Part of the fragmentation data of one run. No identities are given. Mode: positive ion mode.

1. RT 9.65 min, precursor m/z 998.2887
149.046 | 9 / 167.057 | 12 / 223.065 | 22 / 225.044 | 30 / 239.096 | 8 / 267.000 | 14 / 281.051 | 14 / 283.031 | 8 / 285.010 | 35 / 286.013 | 10 / 297.083 | 14 / 299.062 | 55 / 300.064 | 14 / 301.060 | 8 / 355.070 | 65 / 356.070 | 20 / 357.070 | 11 / 359.028 | 27 / 360.030 | 9 / 371.102 | 100 / 372.104 | 33 / 373.098 | 17 / 429.090 | 25 / 430.089 | 10 / 445.121 | 49 / 446.122 | 19 / 447.117 | 12 / 503.109 | 11

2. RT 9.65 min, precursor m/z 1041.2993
149.046 | 20 / 167.055 | 24 / 223.065 | 13 / 225.042 | 28 / 239.095 | 29 / 266.999 | 16 / 281.052 | 12 / 285.011 | 43 / 299.061 | 66 / 300.065 | 18 / 301.060 | 12 / 344.979 | 11 / 355.070 | 83 / 356.069 | 18 / 357.068 | 11 / 359.029 | 45 / 360.028 | 16 / 361.028 | 12 / 371.102 | 100 / 372.102 | 26 / 373.097 | 18 / 429.089 | 39 / 430.092 | 23 / 431.084 | 13 / 445.118 | 41 / 446.124 | 17 / 503.110 | 42 / 504.102 | 14

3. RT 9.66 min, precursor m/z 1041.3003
149.044 | 35 / 167.057 | 29 / 223.064 | 16 / 225.044 | 43 / 239.093 | 20 / 267.000 | 21 / 281.050 | 25 / 283.034 | 17 / 285.010 | 75 / 299.061 | 83 / 300.062 | 27 / 355.071 | 100 / 356.073 | 38 / 357.070 | 26 / 359.029 | 77 / 360.033 | 21 / 361.027 | 16 / 371.102 | 95 / 372.105 | 25 / 373.099 | 26 / 429.092 | 53 / 430.092 | 34 / 431.088 | 19 / 445.121 | 66 / 446.121 | 25 / 447.116 | 15 / 503.111 | 39 / 504.101 | 17

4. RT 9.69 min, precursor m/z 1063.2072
80.948 | 9 / 87.055 | 6 / 167.053 | 4 / 223.063 | 5 / 225.044 | 5 / 227.043 | 3 / 299.061 | 4 / 344.971 | 4 / 371.105 | 4 / 372.105 | 3 / 373.104 | 6 / 400.987 | 4 / 418.998 | 5 / 431.077 | 4 / 446.121 | 4 / 490.074 | 3 / 581.102 | 3 / 1003.243 | 55 / 1004.246 | 50 / 1005.239 | 43 / 1006.241 | 29 / 1007.239 | 13 / 1008.219 | 4 / 1059.305 | 4 / 1059.346 | 6 / 1061.202 | 14 / 1061.320 | 8 / 1063.209 | 100

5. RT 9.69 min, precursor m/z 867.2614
167.054 | 7 / 225.051 | 8 / 226.043 | 6 / 266.995 | 10 / 268.996 | 6 / 283.042 | 7 / 285.014 | 11 / 288.008 | 5 / 297.084 | 8 / 299.058 | 19 / 300.064 | 6 / 301.061 | 9 / 341.021 | 5 / 355.069 | 9 / 356.075 | 6 / 357.064 | 11 / 359.035 | 6 / 371.105 | 7 / 372.108 | 6 / 429.084 | 11 / 431.091 | 6 / 445.118 | 6 / 505.104 | 5 / 863.329 | 27 / 864.300 | 25 / 865.289 | 23 / 865.368 | 16 / 867.259 | 100

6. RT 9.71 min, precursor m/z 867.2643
101.070 | 5 / 225.044 | 5 / 237.079 | 5 / 239.091 | 5 / 266.994 | 3 / 283.044 | 4 / 286.009 | 5 / 299.064 | 16 / 300.066 | 4 / 301.055 | 4 / 355.069 | 11 / 357.067 | 9 / 359.030 | 3 / 371.123 | 3 / 373.093 | 4 / 419.001 | 3 / 431.096 | 4 / 432.069 | 4 / 445.121 | 5 / 490.052 | 3 / 565.085 | 6 / 578.114 | 3 / 655.133 | 10 / 863.303 | 14 / 864.252 | 6 / 864.297 | 10 / 865.294 | 16 / 867.264 | 100

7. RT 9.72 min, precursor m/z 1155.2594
87.057 | 1 / 223.066 | 1 / 225.022 | 1 / 265.025 | 2 / 321.133 | 2 / 355.064 | 2 / 356.071 | 2 / 359.031 | 2 / 372.104 | 2 / 419.989 | 1 / 503.590 | 1 / 931.206 | 1 / 1127.903 | 1 / 1139.598 | 1 / 1151.280 | 1 / 1151.331 | 1 / 1151.393 | 1 / 1151.995 | 1 / 1153.257 | 100 / 1153.387 | 2 / 1155.257 | 89

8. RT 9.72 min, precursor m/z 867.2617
149.045 | 6 / 225.045 | 11 / 227.040 | 8 / 237.080 | 10 / 240.100 | 7 / 281.047 | 7 / 284.026 | 9 / 299.059 | 28 / 301.068 | 11 / 343.137 | 5 / 355.077 | 8 / 356.066 | 18 / 357.068 | 5 / 359.032 | 5 / 360.030 | 13 / 371.097 | 5 / 373.095 | 8 / 382.147 | 5 / 401.983 | 8 / 475.995 | 5 / 521.130 | 5 / 564.071 | 8 / 580.102 | 9 / 826.249 | 8 / 863.307 | 24 / 864.307 | 16 / 865.299 | 42 / 867.264 | 100

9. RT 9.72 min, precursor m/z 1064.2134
101.072 | 4 / 150.046 | 4 / 223.065 | 6 / 282.061 | 3 / 285.026 | 4 / 288.016 | 4 / 315.106 | 3 / 371.102 | 4 / 418.991 | 3 / 429.105 | 3 / 447.105 | 3 / 491.053 | 3 / 564.079 | 3 / 895.261 | 3 / 1003.255 | 17 / 1004.245 | 12 / 1005.245 | 14 / 1006.237 | 8 / 1007.229 | 6 / 1008.237 | 4 / 1046.693 | 3 / 1060.262 | 3 / 1060.386 | 4 / 1061.273 | 10 / 1062.219 | 5 / 1062.312 | 7 / 1062.389 | 3 / 1064.214 | 100

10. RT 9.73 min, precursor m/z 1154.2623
111.059 | 1 / 149.025 | 1 / 208.032 | 1 / 223.063 | 3 / 224.063 | 1 / 225.043 | 2 / 268.998 | 1 / 282.063 | 1 / 285.019 | 2 / 297.078 | 1 / 299.058 | 1 / 301.056 | 1 / 355.067 | 1 / 356.069 | 1 / 357.074 | 2 / 371.103 | 1 / 372.103 | 1 / 373.113 | 1 / 374.096 | 1 / 431.078 | 1 / 445.118 | 1 / 448.119 | 1 / 929.186 | 1 / 1129.410 | 1 / 1141.749 | 1 / 1149.743 | 1 / 1151.309 | 2 / 1154.260 | 100

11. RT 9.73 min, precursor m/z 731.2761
91.056 | 6 / 149.042 | 4 / 167.053 | 3 / 328.963 | 4 / 344.992 | 7 / 346.977 | 7 / 384.955 | 4 / 400.980 | 6 / 401.980 | 4 / 402.979 | 10 / 404.961 | 5 / 415.040 | 5 / 416.036 | 8 / 417.036 | 7 / 419.010 | 4 / 420.008 | 8 / 420.996 | 9 / 490.054 | 11 / 491.049 | 26 / 492.045 | 9 / 493.055 | 5 / 506.084 | 5 / 507.084 | 16 / 508.082 | 5 / 728.284 | 6 / 729.197 | 4 / 729.285 | 7 / 731.278 | 100

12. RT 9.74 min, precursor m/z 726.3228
91.058 | 16 / 149.044 | 18 / 167.054 | 26 / 326.966 | 33 / 327.963 | 11 / 344.977 | 84 / 345.983 | 25 / 346.977 | 26 / 359.024 | 13 / 384.942 | 10 / 400.991 | 37 / 401.987 | 20 / 402.976 | 16 / 404.967 | 13 / 415.041 | 61 / 418.997 | 75 / 419.997 | 42 / 420.997 | 21 / 433.049 | 18 / 489.057 | 93 / 490.060 | 60 / 491.055 | 27 / 492.053 | 14 / 505.089 | 100 / 506.092 | 29 / 507.083 | 43 / 547.139 | 12 / 685.432 | 18

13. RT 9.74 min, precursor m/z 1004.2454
76.045 | 5 / 101.072 | 92 / 225.043 | 10 / 226.044 | 11 / 268.996 | 6 / 281.052 | 11 / 281.146 | 5 / 285.022 | 6 / 287.013 | 6 / 299.079 | 10 / 300.065 | 8 / 301.062 | 9 / 304.023 | 4 / 355.069 | 7 / 356.086 | 7 / 357.067 | 12 / 371.095 | 18 / 372.106 | 10 / 373.096 | 4 / 429.094 | 7 / 430.093 | 11 / 504.138 | 5 / 1000.347 | 5 / 1001.272 | 18 / 1001.297 | 20 / 1002.238 | 9 / 1002.307 | 11 / 1004.242 | 100

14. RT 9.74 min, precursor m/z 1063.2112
101.071 | 4 / 149.047 | 6 / 165.082 | 4 / 221.081 | 3 / 223.062 | 3 / 225.043 | 4 / 239.101 | 7 / 268.982 | 3 / 283.029 | 3 / 299.065 | 5 / 300.065 | 3 / 355.067 | 4 / 356.077 | 6 / 357.067 | 5 / 359.037 | 5 / 418.995 | 3 / 579.100 | 3 / 581.116 | 4 / 1003.250 | 7 / 1004.249 | 7 / 1005.246 | 9 / 1006.263 | 5 / 1007.244 | 4 / 1059.388 | 5 / 1060.222 | 3 / 1060.345 | 3 / 1061.288 | 7 / 1063.210 | 100

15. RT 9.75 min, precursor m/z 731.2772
150.041 | 7 / 168.057 | 5 / 169.055 | 6 / 225.045 | 5 / 327.962 | 7 / 344.979 | 8 / 345.974 | 9 / 346.972 | 13 / 359.028 | 8 / 361.032 | 7 / 386.944 | 8 / 402.967 | 6 / 404.969 | 10 / 416.027 | 8 / 417.043 | 10 / 419.998 | 9 / 420.985 | 12 / 490.069 | 12 / 491.055 | 34 / 492.067 | 5 / 507.083 | 10 / 508.077 | 6 / 673.214 | 9 / 727.273 | 5 / 728.280 | 17 / 728.412 | 5 / 729.278 | 16 / 731.279 | 100

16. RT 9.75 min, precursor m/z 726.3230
149.045 | 22 / 167.054 | 29 / 225.044 | 21 / 239.094 | 30 / 326.967 | 20 / 344.977 | 55 / 345.978 | 20 / 359.034 | 20 / 400.980 | 54 / 401.980 | 13 / 402.962 | 28 / 415.036 | 14 / 416.033 | 12 / 417.027 | 18 / 418.997 | 91 / 419.999 | 43 / 433.046 | 20 / 489.053 | 100 / 490.058 | 59 / 491.052 | 19 / 505.088 | 76 / 506.089 | 28 / 507.089 | 31 / 508.084 | 12 / 547.130 | 14 / 548.126 | 22 / 671.222 | 41 / 685.438 | 20

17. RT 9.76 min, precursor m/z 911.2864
101.072 | 8 / 149.046 | 2 / 225.039 | 4 / 226.043 | 2 / 237.082 | 2 / 239.099 | 3 / 281.057 | 3 / 283.101 | 2 / 297.081 | 3 / 299.060 | 6 / 311.098 | 4 / 344.976 | 3 / 355.069 | 4 / 357.049 | 3 / 359.025 | 6 / 360.035 | 2 / 373.099 | 2 / 416.043 | 2 / 419.002 | 3 / 431.078 | 3 / 503.115 | 3 / 728.154 | 3 / 729.148 | 4 / 907.325 | 11 / 908.255 | 6 / 908.308 | 14 / 909.297 | 15 / 911.288 | 100

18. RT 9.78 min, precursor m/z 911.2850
103.050 | 3 / 149.043 | 2 / 167.052 | 3 / 224.069 | 4 / 226.044 | 3 / 227.042 | 3 / 267.003 | 4 / 299.057 | 7 / 345.055 | 2 / 345.972 | 4 / 356.069 | 4 / 357.068 | 3 / 361.023 | 3 / 491.062 | 3 / 638.086 | 3 / 639.097 | 4 / 713.109 | 3 / 715.131 | 3 / 728.142 | 6 / 851.227 | 2 / 907.298 | 14 / 907.376 | 5 / 908.297 | 40 / 909.186 | 4 / 909.289 | 31 / 909.492 | 3 / 909.569 | 4 / 911.284 | 100

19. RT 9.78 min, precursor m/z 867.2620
92.062 | 8 / 149.050 | 17 / 168.070 | 7 / 210.023 | 7 / 226.050 | 5 / 228.034 | 5 / 285.021 | 7 / 299.043 | 13 / 299.064 | 7 / 346.974 | 7 / 355.139 | 6 / 356.069 | 5 / 356.104 | 6 / 357.045 | 6 / 359.027 | 14 / 403.333 | 5 / 445.101 | 5 / 475.000 | 9 / 491.054 | 6 / 797.232 | 7 / 863.247 | 11 / 863.297 | 18 / 864.233 | 26 / 864.284 | 18 / 864.397 | 5 / 865.234 | 35 / 865.305 | 41 / 867.263 | 100

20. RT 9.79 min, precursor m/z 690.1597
149.044 | 12 / 167.055 | 11 / 225.042 | 22 / 226.042 | 11 / 227.039 | 14 / 239.095 | 24 / 240.095 | 16 / 241.096 | 12 / 267.002 | 9 / 285.008 | 14 / 286.016 | 11 / 299.062 | 14 / 300.061 | 12 / 301.062 | 16 / 355.071 | 16 / 356.071 | 17 / 357.066 | 14 / 358.068 | 15 / 359.024 | 11 / 360.034 | 14 / 361.027 | 19 / 362.028 | 14 / 430.082 | 23 / 431.086 | 36 / 432.085 | 37 / 433.083 | 14 / 687.202 | 15 / 690.161 | 100

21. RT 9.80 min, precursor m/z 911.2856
90.978 | 2 / 91.059 | 2 / 101.073 | 2 / 149.035 | 3 / 173.055 | 2 / 175.154 | 2 / 225.036 | 2 / 250.965 | 3 / 285.013 | 4 / 299.063 | 3 / 300.050 | 2 / 355.074 | 2 / 404.961 | 2 / 431.083 | 3 / 478.971 | 2 / 639.090 | 2 / 748.217 | 4 / 781.120 | 2 / 852.240 | 2 / 853.233 | 3 / 878.698 | 2 / 906.343 | 2 / 907.293 | 32 / 908.137 | 3 / 908.296 | 39 / 908.415 | 3 / 909.292 | 44 / 911.289 | 100

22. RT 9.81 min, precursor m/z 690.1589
149.045 | 5 / 167.056 | 3 / 225.041 | 6 / 226.043 | 3 / 227.040 | 4 / 239.096 | 6 / 240.099 | 4 / 241.093 | 4 / 287.011 | 3 / 299.061 | 4 / 301.066 | 4 / 355.071 | 4 / 356.071 | 4 / 357.067 | 9 / 358.069 | 4 / 359.031 | 6 / 360.029 | 7 / 361.025 | 8 / 362.024 | 4 / 403.983 | 2 / 429.088 | 4 / 430.093 | 8 / 431.086 | 13 / 432.089 | 14 / 433.087 | 5 / 687.201 | 8 / 688.202 | 4 / 690.159 | 100

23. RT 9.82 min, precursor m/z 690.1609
149.046 | 4 / 167.055 | 8 / 225.043 | 8 / 226.044 | 5 / 227.041 | 7 / 239.097 | 11 / 240.096 | 6 / 241.096 | 7 / 285.013 | 4 / 299.064 | 5 / 300.065 | 5 / 301.060 | 5 / 355.074 | 5 / 356.068 | 6 / 357.069 | 9 / 358.068 | 9 / 359.032 | 6 / 360.026 | 4 / 361.028 | 11 / 362.027 | 5 / 429.090 | 6 / 430.088 | 9 / 431.089 | 17 / 432.088 | 17 / 433.085 | 6 / 687.198 | 9 / 688.200 | 5 / 690.160 | 100

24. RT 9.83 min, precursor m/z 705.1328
152.959 | 1 / 165.082 | 2 / 168.053 | 1 / 208.096 | 1 / 221.095 | 1 / 222.080 | 1 / 224.066 | 1 / 225.039 | 1 / 239.101 | 1 / 241.067 | 1 / 283.269 | 1 / 284.811 | 1 / 299.070 | 1 / 355.067 | 1 / 359.031 | 1 / 366.015 | 2 / 367.201 | 1 / 384.938 | 1 / 420.897 | 1 / 444.126 | 1 / 461.936 | 1 / 469.869 | 1 / 480.965 | 1 / 490.179 | 1 / 702.208 | 2 / 703.228 | 1 / 703.520 | 2 / 705.132 | 100

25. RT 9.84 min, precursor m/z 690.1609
149.046 | 5 / 150.045 | 3 / 167.055 | 6 / 225.043 | 7 / 226.043 | 4 / 227.043 | 3 / 239.096 | 6 / 240.098 | 5 / 241.094 | 4 / 285.018 | 3 / 287.009 | 4 / 301.061 | 4 / 343.009 | 3 / 356.073 | 4 / 357.071 | 6 / 358.068 | 3 / 359.029 | 4 / 360.029 | 4 / 361.026 | 5 / 362.028 | 5 / 429.086 | 3 / 430.088 | 8 / 431.090 | 12 / 432.089 | 15 / 433.086 | 4 / 687.199 | 6 / 688.203 | 3 / 690.162 | 100

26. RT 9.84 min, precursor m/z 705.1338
80.947 | 2 / 109.101 | 3 / 109.116 | 1 / 167.055 | 2 / 217.944 | 1 / 225.053 | 2 / 226.045 | 1 / 235.044 | 1 / 240.102 | 1 / 245.054 | 1 / 247.005 | 1 / 283.279 | 2 / 284.943 | 1 / 296.902 | 2 / 299.070 | 1 / 326.971 | 1 / 355.956 | 1 / 359.031 | 1 / 389.110 | 1 / 420.999 | 1 / 529.457 | 1 / 549.214 | 1 / 603.918 | 1 / 646.388 | 1 / 649.175 | 1 / 673.433 | 1 / 703.221 | 1 / 705.132 | 100

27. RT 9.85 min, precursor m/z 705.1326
95.085 | 1 / 109.104 | 2 / 113.058 | 2 / 149.027 | 1 / 180.978 | 1 / 209.020 | 2 / 209.087 | 2 / 216.918 | 1 / 225.050 | 2 / 237.977 | 1 / 242.853 | 1 / 251.034 | 1 / 283.041 | 2 / 302.092 | 2 / 359.027 | 1 / 373.945 | 2 / 385.652 | 1 / 402.959 | 1 / 407.155 | 2 / 429.088 | 1 / 483.027 | 1 / 507.321 | 1 / 644.903 | 1 / 656.078 | 1 / 669.398 | 1 / 693.231 | 1 / 703.287 | 1 / 705.134 | 100

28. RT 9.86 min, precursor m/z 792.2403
85.042 | 3 / 85.074 | 1 / 91.058 | 1 / 122.071 | 8 / 123.059 | 1 / 123.093 | 5 / 124.086 | 13 / 125.071 | 100 / 126.066 | 60 / 126.097 | 1 / 127.067 | 9 / 127.087 | 3 / 128.045 | 4 / 128.084 | 2 / 225.046 | 1 / 239.097 | 2 / 299.065 | 2 / 355.087 | 1 / 359.029 | 2 / 400.981 | 1 / 419.002 | 2 / 429.090 | 5 / 430.053 | 1 / 430.092 | 2 / 788.285 | 2 / 789.281 | 4 / 789.321 | 3 / 790.291 | 4

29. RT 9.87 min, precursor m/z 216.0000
80.947 | 17 / 87.978 | 50 / 88.979 | 6 / 90.978 | 12 / 93.044 | 6 / 121.077 | 6 / 135.060 | 6 / 136.068 | 4 / 151.939 | 10 / 160.084 | 6 / 166.031 | 4 / 169.946 | 6 / 173.988 | 100 / 174.056 | 4 / 174.097 | 9 / 174.996 | 8 / 176.104 | 7 / 198.107 | 8 / 199.096 | 5 / 199.115 | 8 / 212.996 | 6

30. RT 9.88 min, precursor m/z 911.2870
164.096 | 4 / 281.026 | 4 / 284.028 | 3 / 286.997 | 3 / 296.918 | 4 / 299.055 | 5 / 317.885 | 5 / 347.972 | 4 / 356.062 | 3 / 359.029 | 4 / 462.956 | 3 / 479.868 | 3 / 654.623 | 4 / 695.265 | 3 / 731.137 | 3 / 809.226 | 3 / 839.224 | 5 / 841.239 | 4 / 851.219 | 3 / 869.769 | 4 / 907.227 | 4 / 907.276 | 6 / 907.310 | 5 / 908.299 | 7 / 908.367 | 4 / 909.263 | 15 / 909.343 | 8 / 911.289 | 100

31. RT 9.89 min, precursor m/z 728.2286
223.064 | 86 / 224.068 | 14 / 225.044 | 81 / 226.043 | 13 / 227.041 | 14 / 239.096 | 15 / 267.001 | 21 / 281.051 | 23 / 283.033 | 18 / 285.012 | 20 / 297.084 | 69 / 298.089 | 13 / 299.064 | 66 / 300.061 | 23 / 355.070 | 79 / 356.070 | 28 / 357.068 | 16 / 359.029 | 24 / 371.103 | 100 / 372.102 | 46 / 373.099 | 27 / 374.087 | 10 / 429.089 | 89 / 430.091 | 35 / 431.091 | 20 / 445.117 | 12 / 447.103 | 13 / 728.235 | 25

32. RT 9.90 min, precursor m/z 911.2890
87.983 | 5 / 101.070 | 5 / 126.068 | 4 / 132.106 | 5 / 165.066 | 3 / 202.106 | 6 / 206.877 | 4 / 281.053 | 5 / 283.024 | 8 / 295.882 | 4 / 299.059 | 5 / 300.059 | 6 / 317.880 | 7 / 443.834 | 4 / 460.954 | 4 / 479.966 | 4 / 491.046 | 5 / 640.109 | 5 / 850.252 | 5 / 869.246 | 7 / 871.233 | 4 / 907.296 | 9 / 907.334 | 8 / 908.243 | 7 / 908.312 | 17 / 909.305 | 26 / 909.611 | 4 / 911.286 | 100

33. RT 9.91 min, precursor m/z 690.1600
92.056 | 9 / 149.044 | 18 / 151.038 | 10 / 167.055 | 17 / 168.053 | 9 / 207.031 | 12 / 225.044 | 17 / 227.040 | 15 / 239.094 | 12 / 241.090 | 13 / 268.996 | 12 / 287.009 | 13 / 300.057 | 10 / 343.016 | 10 / 355.065 | 12 / 357.071 | 19 / 358.070 | 11 / 359.029 | 19 / 360.030 | 18 / 361.030 | 12 / 429.082 | 11 / 430.098 | 22 / 431.093 | 26 / 432.091 | 34 / 433.087 | 17 / 687.205 | 29 / 688.195 | 10 / 690.156 | 100

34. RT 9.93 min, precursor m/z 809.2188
101.071 | 7 / 149.049 | 2 / 181.069 | 2 / 182.070 | 2 / 207.036 | 1 / 207.067 | 1 / 223.064 | 7 / 224.066 | 3 / 226.046 | 2 / 229.018 | 2 / 237.080 | 64 / 238.081 | 34 / 239.078 | 17 / 240.075 | 2 / 241.098 | 1 / 294.896 | 1 / 299.069 | 2 / 311.100 | 2 / 312.104 | 2 / 313.091 | 2 / 630.416 | 1 / 758.229 | 2 / 805.271 | 2 / 806.271 | 2 / 807.215 | 2 / 807.280 | 2 / 807.671 | 2 / 809.219 | 100

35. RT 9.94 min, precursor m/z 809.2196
101.072 | 2 / 163.059 | 2 / 181.072 | 4 / 182.072 | 2 / 207.068 | 2 / 223.064 | 6 / 224.061 | 2 / 225.070 | 1 / 226.075 | 1 / 237.079 | 81 / 238.081 | 30 / 238.112 | 2 / 239.078 | 23 / 240.079 | 3 / 266.995 | 1 / 299.056 | 1 / 311.099 | 3 / 312.097 | 3 / 313.098 | 2 / 326.958 | 1 / 429.086 | 1 / 461.164 | 1 / 535.157 | 2 / 757.220 | 1 / 806.258 | 2 / 807.214 | 1 / 807.266 | 2 / 809.219 | 100

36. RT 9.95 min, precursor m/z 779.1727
113.070 | 4 / 164.058 | 4 / 210.012 | 4 / 221.084 | 4 / 223.059 | 5 / 224.070 | 5 / 225.045 | 5 / 226.044 | 4 / 237.080 | 64 / 238.080 | 33 / 238.181 | 3 / 239.079 | 29 / 240.079 | 4 / 285.015 | 5 / 287.087 | 3 / 299.063 | 10 / 300.065 | 5 / 301.061 | 9 / 311.095 | 3 / 356.071 | 4 / 359.029 | 3 / 430.080 | 3 / 431.085 | 6 / 433.034 | 3 / 505.106 | 10 / 776.211 | 6 / 776.267 | 7 / 779.174 | 100

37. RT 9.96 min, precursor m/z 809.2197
181.074 | 2 / 207.068 | 1 / 217.956 | 2 / 223.067 | 7 / 224.055 | 2 / 225.044 | 1 / 235.977 | 1 / 237.079 | 78 / 238.081 | 30 / 239.079 | 31 / 240.075 | 6 / 241.039 | 2 / 241.067 | 2 / 242.096 | 1 / 295.895 | 2 / 299.062 | 1 / 311.101 | 5 / 312.100 | 4 / 313.100 | 4 / 315.962 | 1 / 534.143 | 1 / 535.154 | 2 / 782.331 | 1 / 805.265 | 1 / 806.274 | 2 / 807.221 | 1 / 807.255 | 1 / 809.220 | 100

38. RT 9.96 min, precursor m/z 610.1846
91.058 | 14 / 149.045 | 24 / 167.056 | 16 / 221.085 | 8 / 225.042 | 10 / 239.095 | 41 / 240.098 | 10 / 266.998 | 8 / 268.978 | 8 / 281.051 | 14 / 283.032 | 7 / 285.012 | 28 / 286.010 | 9 / 299.062 | 52 / 300.062 | 11 / 344.979 | 7 / 355.069 | 100 / 356.070 | 39 / 357.072 | 16 / 368.953 | 7 / 373.095 | 9 / 400.985 | 10 / 402.961 | 11 / 415.033 | 18 / 417.036 | 8 / 418.997 | 9 / 419.993 | 6 / 610.191 | 20

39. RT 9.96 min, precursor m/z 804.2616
149.042 | 1 / 163.060 | 1 / 167.056 | 2 / 181.070 | 1 / 207.070 | 5 / 223.064 | 13 / 224.060 | 2 / 225.044 | 3 / 225.084 | 2 / 226.043 | 1 / 237.080 | 100 / 238.080 | 25 / 239.078 | 10 / 240.079 | 1 / 311.101 | 7 / 357.050 | 1 / 533.161 | 1 / 534.167 | 1 / 755.191 | 2

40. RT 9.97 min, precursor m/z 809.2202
177.056 | 2 / 184.888 | 2 / 195.967 | 3 / 207.069 | 5 / 208.078 | 3 / 209.099 | 2 / 217.945 | 3 / 223.061 | 9 / 224.065 | 7 / 226.946 | 3 / 227.022 | 2 / 235.963 | 3 / 237.080 | 75 / 238.080 | 27 / 239.076 | 20 / 240.085 | 5 / 263.988 | 2 / 295.902 | 2 / 297.079 | 5 / 311.097 | 2 / 313.093 | 3 / 368.950 | 5 / 447.870 | 2 / 481.975 | 3 / 571.768 | 2 / 805.303 | 2 / 807.307 | 2 / 809.221 | 100

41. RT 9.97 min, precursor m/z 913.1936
167.053 | 3 / 223.070 | 3 / 225.047 | 11 / 227.021 | 2 / 281.054 | 3 / 287.006 | 3 / 297.076 | 3 / 299.065 | 6 / 300.066 | 5 / 300.950 | 3 / 301.056 | 3 / 355.074 | 4 / 356.071 | 5 / 357.071 | 4 / 359.035 | 4 / 360.027 | 5 / 371.097 | 8 / 372.102 | 4 / 373.097 | 6 / 374.087 | 3 / 429.083 | 4 / 446.121 | 4 / 447.121 | 6 / 909.265 | 5 / 910.244 | 4 / 910.316 | 4 / 911.285 | 9 / 913.189 | 100

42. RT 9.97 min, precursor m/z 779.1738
87.979 | 4 / 90.975 | 5 / 113.079 | 4 / 158.963 | 5 / 184.889 | 10 / 195.975 | 10 / 225.068 | 5 / 227.026 | 5 / 235.964 | 5 / 237.080 | 68 / 238.082 | 28 / 239.076 | 22 / 240.093 | 9 / 267.001 | 6 / 268.977 | 6 / 283.046 | 4 / 299.056 | 13 / 301.062 | 9 / 302.880 | 5 / 312.094 | 4 / 314.096 | 5 / 344.981 | 6 / 566.013 | 5 / 743.139 | 5 / 775.169 | 5 / 776.221 | 10 / 777.217 | 6 / 779.174 | 100

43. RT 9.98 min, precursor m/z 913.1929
207.037 | 2 / 223.063 | 5 / 225.043 | 6 / 226.035 | 2 / 265.025 | 2 / 283.041 | 2 / 286.009 | 4 / 297.082 | 4 / 299.063 | 6 / 300.056 | 4 / 301.062 | 2 / 343.008 | 2 / 355.071 | 4 / 356.072 | 6 / 359.033 | 3 / 361.029 | 2 / 371.100 | 4 / 372.102 | 9 / 373.098 | 3 / 374.092 | 2 / 430.091 | 2 / 432.086 | 2 / 445.127 | 2 / 446.111 | 3 / 447.120 | 2 / 910.330 | 2 / 911.283 | 9 / 913.194 | 100

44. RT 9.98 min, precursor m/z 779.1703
90.977 | 6 / 149.047 | 10 / 167.058 | 8 / 170.970 | 7 / 223.062 | 12 / 223.954 | 6 / 226.043 | 8 / 235.965 | 9 / 237.078 | 56 / 238.085 | 33 / 239.084 | 32 / 240.079 | 11 / 241.096 | 6 / 286.018 | 6 / 311.096 | 8 / 313.096 | 5 / 347.091 | 6 / 356.068 | 5 / 359.032 | 7 / 419.016 | 9 / 429.098 | 6 / 431.077 | 6 / 436.971 | 6 / 622.800 | 6 / 776.203 | 7 / 777.204 | 9 / 777.275 | 6 / 779.174 | 100

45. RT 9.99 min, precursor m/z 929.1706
101.071 | 8 / 158.965 | 6 / 184.881 | 4 / 217.954 | 5 / 226.947 | 8 / 235.961 | 3 / 252.892 | 4 / 254.997 | 3 / 295.898 | 3 / 311.048 | 3 / 329.171 | 3 / 362.885 | 3 / 408.959 | 5 / 456.872 | 3 / 488.873 | 5 / 527.881 | 3 / 556.844 | 5 / 610.349 | 3 / 627.860 | 3 / 635.849 | 3 / 736.239 | 3 / 807.357 | 3 / 816.821 | 3 / 925.253 | 4 / 925.345 | 4 / 926.213 | 3 / 927.230 | 3 / 929.164 | 100

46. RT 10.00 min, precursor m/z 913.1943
207.032 | 4 / 223.065 | 8 / 225.046 | 10 / 226.953 | 4 / 266.997 | 5 / 285.007 | 7 / 287.012 | 4 / 297.087 | 5 / 299.065 | 15 / 300.063 | 7 / 301.058 | 3 / 355.072 | 6 / 356.069 | 5 / 357.068 | 6 / 359.028 | 5 / 360.032 | 4 / 371.103 | 21 / 372.103 | 9 / 373.098 | 10 / 374.100 | 3 / 429.090 | 5 / 430.087 | 3 / 445.120 | 6 / 446.118 | 6 / 447.113 | 3 / 910.243 | 5 / 911.237 | 5 / 913.195 | 100

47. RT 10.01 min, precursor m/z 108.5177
77.999 | 16 / 79.940 | 2 / 82.000 | 2 / 82.998 | 4 / 86.006 | 18 / 87.005 | 100 / 87.097 | 4 / 88.007 | 2 / 89.961 | 3 / 91.966 | 3 / 93.006 | 3 / 95.012 | 28 / 95.032 | 3 / 95.055 | 3 / 95.987 | 3 / 96.010 | 65 / 96.908 | 4 / 97.009 | 11 / 98.014 | 7 / 99.015 | 3 / 99.952 | 2 / 100.013 | 7 / 106.013 | 14

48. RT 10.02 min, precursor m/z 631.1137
115.960 | 9 / 165.865 | 6 / 176.981 | 8 / 180.859 | 7 / 186.927 | 6 / 192.855 | 7 / 201.872 | 7 / 203.836 | 6 / 260.886 | 7 / 278.265 | 7 / 285.014 | 6 / 286.887 | 8 / 287.883 | 11 / 365.139 | 6 / 365.813 | 9 / 385.696 | 7 / 401.687 | 8 / 434.752 | 7 / 447.839 | 7 / 512.235 | 8 / 525.986 | 8 / 545.729 | 6 / 575.930 | 7 / 577.440 | 8 / 587.239 | 7 / 608.707 | 8 / 623.706 | 8 / 631.112 | 100

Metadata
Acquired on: maXis
Study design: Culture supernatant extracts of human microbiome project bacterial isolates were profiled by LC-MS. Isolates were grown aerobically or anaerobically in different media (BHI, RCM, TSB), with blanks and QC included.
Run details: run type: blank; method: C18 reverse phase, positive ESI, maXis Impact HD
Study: HMP cultures full set
Keywords: bacteria, cultures, gut
